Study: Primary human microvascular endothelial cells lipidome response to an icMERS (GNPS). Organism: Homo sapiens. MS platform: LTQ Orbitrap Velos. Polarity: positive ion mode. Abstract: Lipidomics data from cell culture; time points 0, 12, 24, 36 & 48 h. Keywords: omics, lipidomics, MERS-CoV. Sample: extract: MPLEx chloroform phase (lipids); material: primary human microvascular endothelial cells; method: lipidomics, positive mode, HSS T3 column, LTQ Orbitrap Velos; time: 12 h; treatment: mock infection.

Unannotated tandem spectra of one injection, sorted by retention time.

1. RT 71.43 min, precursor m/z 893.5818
876.699 = 6% | 875.899 = 20% | 874.931 = 7% | 819.763 = 3% | 580.633 = 2%
539.453 = 3% | 519.560 = 100% | 501.541 = 71% | 339.986 = 10%

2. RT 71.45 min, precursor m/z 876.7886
859.776 = 99% | 841.772 = 12% | 605.556 = 38% | 604.572 = 31% | 603.564 = 80%
602.614 = 59% | 601.606 = 16% | 579.509 = 50% | 578.527 = 49% | 577.562 = 100%
576.615 = 79% | 575.598 = 26% | 549.532 = 5% | 548.525 = 5% | 547.427 = 3%

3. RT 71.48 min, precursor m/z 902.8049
885.852 = 82% | 885.085 = 14% | 867.839 = 10% | 631.628 = 2% | 605.559 = 38%
604.559 = 41% | 603.557 = 100% | 602.595 = 88% | 601.613 = 28%

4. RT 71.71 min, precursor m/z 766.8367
749.707 = 12% | 748.872 = 100% | 747.915 = 4% | 731.820 = 19% | 730.842 = 12%
711.634 = 3%

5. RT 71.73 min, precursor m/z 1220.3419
612.682 = 22% | 611.678 = 74% | 610.675 = 100% | 609.672 = 61% | 608.669 = 15%
592.664 = 2% | 353.397 = 3% | 297.334 = 3%

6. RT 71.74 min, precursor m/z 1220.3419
612.665 = 17% | 611.676 = 71% | 610.774 = 100% | 609.866 = 73% | 608.859 = 19%

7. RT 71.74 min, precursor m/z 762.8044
744.773 = 3% | 727.781 = 3% | 667.494 = 3% | 656.588 = 3% | 590.061 = 2%
550.456 = 2% | 441.469 = 2% | 371.010 = 3% | 286.690 = 3% | 218.862 = 2%
210.155 = 3% | 207.797 = 2% | 186.077 = 4% | 185.077 = 7% | 184.073 = 100%
143.836 = 3% | 123.117 = 4% | 118.142 = 2% | 96.080 = 2% | 91.936 = 2%

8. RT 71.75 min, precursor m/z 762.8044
745.793 = 100% | 745.139 = 36% | 744.285 = 13% | 727.817 = 38% | 709.783 = 6%
577.445 = 8% | 563.448 = 4% | 549.470 = 3% | 535.472 = 3% | 507.515 = 3%
493.519 = 3% | 479.492 = 5% | 465.509 = 4% | 451.408 = 5% | 437.503 = 4%
423.403 = 5% | 395.419 = 4% | 367.386 = 6% | 353.287 = 6% | 339.291 = 5%
325.324 = 4% | 311.275 = 5% | 297.252 = 3% | 283.257 = 6% | 269.275 = 4%
255.192 = 4% | 227.207 = 4% | 184.064 = 5%

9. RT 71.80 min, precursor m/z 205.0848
205.195 = 100% | 205.171 = 13% | 205.157 = 23% | 205.122 = 92%

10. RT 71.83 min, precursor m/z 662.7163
645.751 = 33% | 644.711 = 24% | 634.786 = 2% | 627.865 = 4% | 607.483 = 9%
354.438 = 3% | 341.416 = 6% | 340.362 = 100% | 284.250 = 6%

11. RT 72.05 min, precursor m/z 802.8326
785.858 = 100% | 785.009 = 31% | 784.108 = 5% | 767.908 = 9% | 749.869 = 2%
746.848 = 6% | 184.201 = 3%

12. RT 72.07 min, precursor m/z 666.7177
650.262 = 4% | 649.626 = 44% | 648.707 = 100% | 631.690 = 10% | 622.443 = 8%
620.680 = 5% | 610.635 = 70% | 609.359 = 7% | 606.634 = 10% | 592.641 = 5%
578.643 = 21% | 576.801 = 10% | 562.715 = 8% | 554.446 = 8% | 536.401 = 5%
492.583 = 8% | 470.403 = 5% | 428.507 = 4% | 367.403 = 4% | 356.424 = 34%
354.346 = 11% | 352.404 = 7% | 344.358 = 5% | 341.290 = 5% | 340.338 = 4%
328.367 = 6% | 310.341 = 13% | 282.316 = 7%
